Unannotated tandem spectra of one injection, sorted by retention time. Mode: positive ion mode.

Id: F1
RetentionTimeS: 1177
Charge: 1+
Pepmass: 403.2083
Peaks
385.2351   100
403.2135   35
357.1026   22
227.0721   13
209.0965   11
334.2321   7

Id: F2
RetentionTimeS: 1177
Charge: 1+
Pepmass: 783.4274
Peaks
403.1828   100
746.6223   18
747.7822   10
531.2866   9
764.9955   8
765.6748   7
435.4052   7
711.3634   6
358.3360   6
745.4988   6

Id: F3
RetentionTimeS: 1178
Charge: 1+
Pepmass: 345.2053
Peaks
327.1653   100
313.2112   59
295.1681   51
187.0817   16
277.1020   15
285.1591   8
267.1518   7
129.0054   6
299.3523   6
249.2931   5
309.1976   5

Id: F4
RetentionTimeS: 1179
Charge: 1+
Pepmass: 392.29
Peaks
148.9904   100
149.9608   41
280.0370   27
168.0168   24
279.0440   22
167.0077   15
383.3527   11
342.7897   10
347.0197   7
381.2039   5
357.2486   5

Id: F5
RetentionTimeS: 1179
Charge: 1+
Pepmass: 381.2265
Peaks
364.2300   100
346.1932   73
350.1537   55
332.2449   49
341.2335   24
314.1161   24
328.3321   23
255.1691   21
266.0428   16
278.3500   13
333.0900   9
322.1725   7
236.1279   7
287.0115   7
231.2225   6
214.1857   5
280.9666   5
195.1524   5
259.2537   5
181.1513   5
373.3269   5
349.4123   5
311.2570   5
324.2010   4
265.2793   4

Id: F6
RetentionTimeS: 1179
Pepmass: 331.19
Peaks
313.1159   100
295.1083   49
299.2650   16
267.1917   15
285.1504   13
277.0649   11
249.0725   10
271.3390   8
187.2352   7
229.1994   5
199.0774   5
216.8504   5
205.1507   5
201.1608   5
174.9759   5
303.0672   4
129.0593   4
191.0622   4

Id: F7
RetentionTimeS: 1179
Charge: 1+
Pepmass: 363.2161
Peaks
346.1599   100
328.0341   36
313.1970   27
345.1801   19
314.2553   17
332.2821   16
218.2729   15
327.2814   15
347.0815   14
217.1270   13
296.2554   12
205.1548   10
231.9362   9
284.2052   9
318.3132   9
192.9872   7
331.1705   7
184.0877   7
162.9719   7
317.2655   7
168.9487   6
278.2213   5
268.1313   5
343.2768   5
228.0081   5
160.9377   5
196.1306   4

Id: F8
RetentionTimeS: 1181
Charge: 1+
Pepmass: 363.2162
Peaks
345.1439   100
327.0672   43
217.1339   37
313.1910   24
295.1470   12
331.2349   10
283.1957   7
231.0217   5

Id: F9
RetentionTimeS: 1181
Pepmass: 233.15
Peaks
191.0428   100
215.0506   49
217.0584   21
173.0849   19
197.0270   13
145.0594   12
151.1610   11
174.9483   11
187.1511   11
158.8812   9
161.0199   8
189.1779   7
121.0302   7
119.0690   6
173.9964   5
201.1907   5
205.2365   5
171.1171   5

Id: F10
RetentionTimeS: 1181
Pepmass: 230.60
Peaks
210.0058   100
213.0671   61
190.1407   18
211.9885   17
156.0154   13
195.2354   12
187.0441   11
188.1266   10
189.0060   10
151.8919   9
116.8553   8
185.2026   7
197.9783   6
203.2446   6
157.1353   5
201.0663   5
175.0469   5
166.0749   5
214.1619   4

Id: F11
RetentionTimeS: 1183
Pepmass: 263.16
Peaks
245.1434   100
227.1213   36
216.8975   27
199.1880   20
220.9866   16
175.0226   9
159.0213   9
203.0116   8
121.0491   8
185.0993   8
149.0226   7
207.0197   5
209.0896   5
189.1735   4
131.1011   4

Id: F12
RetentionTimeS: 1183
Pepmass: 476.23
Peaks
458.0193   100
403.0691   20
399.2490   18
327.2179   18
418.1690   17
423.1491   16
299.1255   15
445.3823   14
432.4852   14
414.2386   13
396.2651   12
408.2622   12
371.0588   11
407.1818   10
415.1440   10
433.0715   10
441.2911   8
150.9823   8
418.8864   6
335.1664   5
459.2072   5

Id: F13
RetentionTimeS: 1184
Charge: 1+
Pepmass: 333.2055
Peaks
315.1259   100
297.1659   22
279.2227   13
193.0207   11
185.0042   10
166.9389   8
161.0174   5
176.9385   5
261.2412   5
201.1328   5
195.0643   4

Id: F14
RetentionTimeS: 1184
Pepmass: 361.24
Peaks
343.0714   100
325.2565   53
245.1751   14
307.2465   12
187.1643   12
301.2744   9
303.1023   7
320.0809   7
201.2368   5
247.1535   5
229.1906   5
342.3411   4

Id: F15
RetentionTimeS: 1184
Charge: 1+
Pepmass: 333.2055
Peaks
316.1584   100
298.2323   37
280.2740   18
194.1389   16
201.1605   14
252.0399   12
167.2095   8
288.2368   7
184.0302   7
219.2787   7
119.1092   7
145.1281   6
228.0323   5
193.1664   5
224.0916   5
202.0126   5
234.0162   5
269.3119   5
218.0646   5
292.3360   5

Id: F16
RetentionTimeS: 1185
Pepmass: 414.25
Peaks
301.1725   100
343.2152   84
346.7946   77
361.1602   77
219.0251   65
379.2580   52
396.2534   50
183.0033   50
302.2270   48
140.9363   46
364.6692   43
329.1468   42
382.1784   41
325.2748   39
341.3940   36
189.1309   35
217.1677   31
305.9142   30
201.1232   30
355.2491   27
327.9267   24
384.2280   23
173.0749   23
396.9829   23
274.3248   22
291.3281   20
311.2463   19
149.0913   19

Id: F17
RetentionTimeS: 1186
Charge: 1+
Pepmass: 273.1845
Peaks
255.1756   100
227.8994   93
133.0461   77
167.0604   52
227.1477   23
237.1496   16
173.0789   13
245.0450   8
171.0936   8
241.0865   6
217.0910   6
135.0527   6
230.9922   6
213.1059   6
184.9429   5
104.9878   5
258.1848   4
262.1646   4
212.1928   4

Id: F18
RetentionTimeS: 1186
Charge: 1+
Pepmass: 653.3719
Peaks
635.3585   100
617.5039   47
595.6566   39
614.3110   36
479.5072   34
643.3633   31
618.3921   31
425.1360   28
237.1597   26
387.1431   24
575.1225   20
235.1931   16
541.5473   14
329.3021   13
590.2184   9
469.7237   9

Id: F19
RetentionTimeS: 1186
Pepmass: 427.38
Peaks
269.0076   100
287.0819   39
409.3450   22
129.0130   16
301.0431   13
410.2807   10
315.1288   7
228.9867   7
364.0614   7
254.2331   6
384.3944   5
342.0856   5
273.1074   5
345.0102   5
148.8510   5
316.0802   4

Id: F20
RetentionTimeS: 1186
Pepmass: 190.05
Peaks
149.0092   100
171.9344   13
148.1203   13
169.0187   12
173.0254   10
144.9432   8
170.9802   8
169.8198   7
146.9979   7
166.8828   5
161.9605   5
107.8532   4

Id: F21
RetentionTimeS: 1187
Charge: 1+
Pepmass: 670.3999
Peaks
473.3195   100
635.2140   89
329.1841   77
652.8830   69
626.8596   24
490.5876   21
457.1717   17
219.2789   12
634.3264   11
593.8672   10
536.0687   10
255.0624   5

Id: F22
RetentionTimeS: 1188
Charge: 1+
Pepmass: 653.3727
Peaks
636.0728   100
597.3409   73
556.2207   67
557.1703   64
570.0735   48
594.2872   27
478.5023   26
483.1083   21
232.2801   19
591.2983   18
455.1920   13
555.1667   7
619.1667   5

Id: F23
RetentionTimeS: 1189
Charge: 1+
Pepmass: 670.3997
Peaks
330.1680   100
653.8569   91
652.6783   77
474.1757   60
653.1967   43
329.1848   42
641.2367   41
611.1634   38
491.4555   36
490.7270   34
661.8146   29
556.9946   28
636.3336   26
510.3636   22
589.2390   21
492.0347   19
283.3188   17
591.2512   15
380.9848   14
624.8337   13
627.7792   13
539.2372   10
325.0778   9
310.9474   9
616.5792   8
625.7946   8

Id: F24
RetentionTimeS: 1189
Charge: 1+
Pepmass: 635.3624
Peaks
455.2886   100
311.2194   53
419.2698   46
437.3241   38
472.9698   16
345.1231   13
395.2035   11
327.2274   10
617.1024   6
291.1531   4

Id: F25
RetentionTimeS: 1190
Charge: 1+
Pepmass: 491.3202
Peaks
371.1701   100
472.9757   55
346.1162   52
411.8789   46
157.1734   23
460.4765   23
431.2115   21
455.3965   19
433.5296   16
157.8623   15
423.2769   13
311.3790   13
410.9584   9
352.8900   9
459.3871   7
373.1396   7
438.1259   6
362.9167   5
225.2500   4

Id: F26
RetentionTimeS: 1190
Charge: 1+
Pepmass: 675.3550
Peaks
513.3172   100
514.2922   31
365.1223   5

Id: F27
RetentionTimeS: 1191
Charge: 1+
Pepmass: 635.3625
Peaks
456.2105   100
312.2600   55
455.3237   31
438.2988   31
311.3171   28
420.3064   26
437.1166   19
474.2591   16
346.2346   10
473.1367   8
328.0385   7
402.3340   7
382.2665   7
381.3436   6
618.1517   5
238.2947   5
354.2419   5
582.0024   5
345.4143   4
237.2907   4
395.3361   4
256.3170   4

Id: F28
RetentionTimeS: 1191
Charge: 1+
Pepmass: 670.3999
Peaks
591.4683   100
346.1448   70
346.6525   13
510.9098   11
510.2062   10
427.1628   9
636.7591   7

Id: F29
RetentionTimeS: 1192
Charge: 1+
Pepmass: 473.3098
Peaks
311.2336   100
455.2535   42
419.2122   36
437.2693   26
346.1801   14
345.2624   12
237.1274   10
219.1979   8
381.1467   6
255.2904   5
327.3710   5
303.2621   5
321.3617   5
363.3415   5
346.8623   4
339.2959   4

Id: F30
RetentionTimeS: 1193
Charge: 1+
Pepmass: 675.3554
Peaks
514.3532   100
513.2840   22
515.2727   16
365.0459   4

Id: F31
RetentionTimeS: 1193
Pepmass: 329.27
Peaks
311.2559   100
237.0993   80
255.0545   53
252.8660   44
219.1268   27
250.8822   17
297.1727   10
174.9271   6

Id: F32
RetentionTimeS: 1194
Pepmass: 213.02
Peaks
166.8574   100
170.1696   96
195.0812   93
171.0671   36
172.0103   25
191.8903   20
87.9266   12
157.1623   12
129.1226   11
177.0443   11
131.0655   10
153.1877   9
119.0944   7
135.0227   6
155.0494   6
169.1219   6
201.2142   5
204.2288   5
210.2614   4
196.1558   4

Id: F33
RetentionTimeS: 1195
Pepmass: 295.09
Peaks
200.9449   100
216.9940   20

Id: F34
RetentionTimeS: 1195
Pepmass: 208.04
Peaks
112.9693   100
190.1803   96
166.8405   96
112.0335   81
165.9207   40
186.9362   39
189.1079   26
191.1499   24
114.0043   24
180.0638   20
179.0094   12
165.1728   12
138.1448   9
139.9355   8
145.0453   5
148.9498   5
121.0373   4

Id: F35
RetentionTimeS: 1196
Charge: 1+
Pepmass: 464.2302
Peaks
366.1075   100
419.2891   86
446.3091   58
328.2617   57
445.4685   48
299.1853   46
347.4127   40
216.1210   34
267.8423   26
367.3276   24
365.2291   22
189.9394   21
333.3116   19
443.3970   18
447.2363   17
427.9803   16
349.2906   16
236.2843   14
254.2602   14
377.0421   13
197.2527   12
430.1235   12
378.1295   11
384.0344   10
402.9580   10
420.9576   6
259.8060   6
369.2915   5

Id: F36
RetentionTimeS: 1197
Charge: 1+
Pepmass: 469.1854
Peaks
371.2330   100
451.0336   76
389.4047   55
411.0209   46
261.0810   31
388.2976   28
419.3219   27
423.1016   23
414.1389   20
427.1518   18
312.1470   17
355.2465   15
413.2180   15
237.2436   14
264.2639   14
405.0224   14
391.3173   13
387.2890   10
295.1998   9
450.3959   8
400.2789   6
231.1206   6
306.9538   5
244.1895   5
267.1176   5
322.1212   4

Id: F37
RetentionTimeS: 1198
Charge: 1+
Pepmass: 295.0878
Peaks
200.9596   100
202.0460   28
216.9410   20
218.0237   5

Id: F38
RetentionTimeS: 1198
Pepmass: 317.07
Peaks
299.3001   100
281.2878   24
271.0694   20
196.9417   7
205.0552   6
202.9437   6
215.1917   6
211.2406   5

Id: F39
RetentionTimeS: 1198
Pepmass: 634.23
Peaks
616.6777   100
569.1975   64
284.8205   44
463.2640   35
522.2581   33
430.1591   29
572.0095   29
615.2769   25
211.1263   20
561.3382   19
527.9575   14
454.2777   14
508.2886   9
197.0311   8

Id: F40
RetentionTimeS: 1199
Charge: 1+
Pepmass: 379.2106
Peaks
361.1892   100
347.0042   86
333.1009   48
362.1764   36
257.0673   35
217.1380   31
343.0410   24
329.0747   19
311.1242   15
199.2067   14
333.9462   14
187.1053   13
351.2141   10
189.0893   9
233.2214   8
258.0811   8
204.9522   8
213.0986   6
315.1950   5
319.1917   5
346.3694   5
243.1050   5

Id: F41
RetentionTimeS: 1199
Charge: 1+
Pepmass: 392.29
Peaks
149.0777   100
150.0314   56
166.9919   30
167.9322   24
279.9459   23
279.0383   12
374.1409   9
313.2338   5
260.8435   4

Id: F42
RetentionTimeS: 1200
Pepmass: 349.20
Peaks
331.1357   100
313.1407   15
317.2181   14
163.0148   11
215.1157   9
299.1628   8
285.2552   6
340.0605   5
291.3348   5
263.2605   4
137.0642   4
295.1065   4
203.2127   4

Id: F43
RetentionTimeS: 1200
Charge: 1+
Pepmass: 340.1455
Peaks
296.1269   100
295.1029   14
323.2248   11

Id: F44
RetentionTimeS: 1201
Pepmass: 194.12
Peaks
166.0282   100
179.0464   19
152.8806   15
134.9562   5

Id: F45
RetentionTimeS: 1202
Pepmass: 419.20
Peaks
401.2277   100
152.9707   44
349.9785   20
180.0950   17
302.8952   16
372.7841   16
311.2893   15
383.0856   14
202.1154   14
391.0626   13
333.2633   12
205.8159   12
277.0206   12
387.3911   10
334.2730   10
123.9441   9
375.4349   8
354.9115   8
280.2648   8
358.0640   7
377.7274   7
219.1291   6
356.0760   5
323.2504   5
305.0326   5
307.2870   5
225.0657   5
295.3381   4

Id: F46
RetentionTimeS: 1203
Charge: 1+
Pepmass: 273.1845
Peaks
256.1167   100
133.9782   49
168.1044   48
167.1794   41
196.0110   38
133.0748   26
228.2116   26
214.2021   23
232.1639   18
257.0246   16
229.0917   16
232.8641   9
104.9697   8
122.0380   7
188.9562   7
106.0786   7
174.1442   6
238.2757   6
184.2249   5
184.9869   4
174.8798   4

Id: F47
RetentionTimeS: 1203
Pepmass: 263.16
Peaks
245.0808   100
199.0243   25
227.1178   20
119.0406   19
135.1800   15
216.8966   13
209.1826   12
133.1098   12
161.1280   9
235.1155   9
149.1366   8
203.1138   8
219.1506   7
110.8569   7
128.9469   7
127.0720   6
92.9523   5
174.9941   5
231.1014   4
185.1034   4

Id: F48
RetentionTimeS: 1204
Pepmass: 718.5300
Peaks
700.9404   100
701.6179   36
501.5508   27
667.7002   25
596.5659   22
447.9444   19
547.0728   18
585.5833   16
660.6620   13
633.2130   11
530.6147   11
353.0420   11
535.3604   9
680.6125   8
621.6331   7
643.2098   7

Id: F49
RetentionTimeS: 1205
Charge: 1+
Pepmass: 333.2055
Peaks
315.0349   100
255.0546   34
297.2689   29
149.0771   26
279.2266   6
273.1030   6
213.1851   5
261.1031   4
287.1114   4

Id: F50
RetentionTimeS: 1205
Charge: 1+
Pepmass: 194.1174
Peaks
166.0296   100
167.0219   36
179.0982   17
180.0625   7

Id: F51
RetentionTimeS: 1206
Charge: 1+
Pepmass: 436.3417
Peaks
391.0301   100
419.0398   16
418.1661   13
377.1164   6
390.3389   5
380.1690   5
250.2254   5
400.2729   5

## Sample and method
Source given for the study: sea water
Instrument: TSQ Vantage (Thermo Scientific)
Setting: coastal bay, surface water
Method: reverse phase LC, TSQ Vantage SRM, ESI
Material: surface seawater
Data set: MetaboLights MTBLS293 - GNPS Metabolites from surface seawater collected in Narragansett Bay
Accession: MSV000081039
